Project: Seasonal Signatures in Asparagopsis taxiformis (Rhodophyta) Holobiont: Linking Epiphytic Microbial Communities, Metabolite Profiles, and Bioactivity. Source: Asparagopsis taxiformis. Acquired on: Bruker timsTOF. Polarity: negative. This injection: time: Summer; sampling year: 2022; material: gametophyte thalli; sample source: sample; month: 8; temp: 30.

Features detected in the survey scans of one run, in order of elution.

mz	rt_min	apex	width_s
412.7260	4.99	1.9e5	9
416.7217	4.99	9.7e4	9
430.8290	4.99	6.9e4	13
410.7281	4.99	5.6e4	9
250.7540	4.99	2.1e4	13
254.7498	4.99	6.7e3	12
252.7521	5.01	2.0e4	14
248.7560	5.01	7.4e3	14
458.6736	5.04	1.2e5	9
456.6757	5.04	7.9e4	9
454.6776	5.04	2.1e4	7
462.6698	5.04	1.9e4	9
190.8989	5.06	6.1e4	8
402.8339	5.06	1.8e4	10
345.1462	5.13	1.2e4	13
363.1566	5.15	2.7e4	10
504.6619	5.15	1.8e4	9
506.6599	5.15	1.7e4	7
238.8851	5.15	1.5e4	7
508.6576	5.15	6.3e3	7
502.6640	5.15	5.9e3	9
335.0518	5.19	3.4e4	8
379.0416	5.19	2.3e4	8
209.0853	5.19	7.2e3	8
196.0618	5.19	6.4e3	20
373.9074	5.19	4.2e3	8
239.0779	5.26	1.9e4	29
331.1306	5.30	1.0e4	21
333.1458	5.33	4.3e3	13
448.6444	5.37	1.1e4	6
450.6424	5.37	8.2e3	7
446.6468	5.37	6.0e3	7
418.2001	5.43	5.9e4	9
440.1820	5.43	4.5e3	9
345.1461	5.47	1.8e4	9
157.1237	5.47	1.5e4	8
293.1764	5.50	1.0e5	7
236.1059	5.50	3.5e4	7
221.1549	5.50	2.2e4	7
315.1584	5.50	4.8e3	6
500.6844	5.59	1.1e4	7
498.6867	5.59	7.5e3	7
502.6825	5.59	6.4e3	7
391.1516	5.62	5.9e3	10
223.1013	5.66	7.0e3	8
122.9677	5.68	4.6e3	231
375.1025	5.69	1.1e4	7
457.0272	5.73	1.2e4	6
195.1394	5.73	7.1e3	7
239.1291	5.73	6.1e3	7
446.8317	5.75	5.1e3	13
474.8267	5.76	9.7e3	7
540.5805	5.76	9.4e3	5
476.8243	5.76	6.0e3	7
538.5827	5.78	8.0e3	5
542.5788	5.78	6.1e3	6
472.8286	5.78	4.2e3	7
417.1304	5.80	7.7e3	7
267.1608	5.85	6.2e3	7
287.8341	5.90	1.4e4	6
539.5950	5.90	8.0e3	6
285.8360	5.90	7.9e3	6
289.8319	5.90	7.4e3	6
541.5931	5.92	7.2e3	6
578.5946	5.92	4.7e3	6
580.5928	5.92	4.4e3	6
188.9396	5.94	1.1e4	229
433.1256	5.94	6.5e3	8
421.1620	6.01	7.5e3	8
433.1616	6.01	4.9e3	7
377.2186	6.03	7.1e3	6
373.1407	6.05	1.4e4	8
405.1674	6.05	1.4e4	10
195.1394	6.07	1.2e4	6
171.1392	6.07	1.0e4	7
528.5533	6.07	5.6e3	5
526.5551	6.07	4.5e3	6
618.6662	6.09	3.3e4	6
103.0038	6.09	2.9e4	6
616.6685	6.09	2.1e4	6
622.6619	6.09	9.6e3	6
574.5411	6.09	8.2e3	7
576.5386	6.09	7.2e3	5
458.8311	6.09	7.2e3	6
364.8895	6.09	6.6e3	6
462.6600	6.09	6.0e3	6
460.8291	6.09	5.1e3	6
572.5439	6.09	5.0e3	5
464.6578	6.09	4.9e3	6
368.7180	6.09	4.9e3	7
366.7203	6.09	4.8e3	7
614.6707	6.09	4.4e3	6
362.8920	6.09	4.1e3	6
662.6163	6.13	5.9e3	6
664.6138	6.13	5.7e3	7
545.7336	6.15	8.7e3	7
543.7357	6.15	8.1e3	7
572.5029	6.22	2.5e4	5
574.5004	6.22	2.0e4	5
570.5048	6.22	2.0e4	6
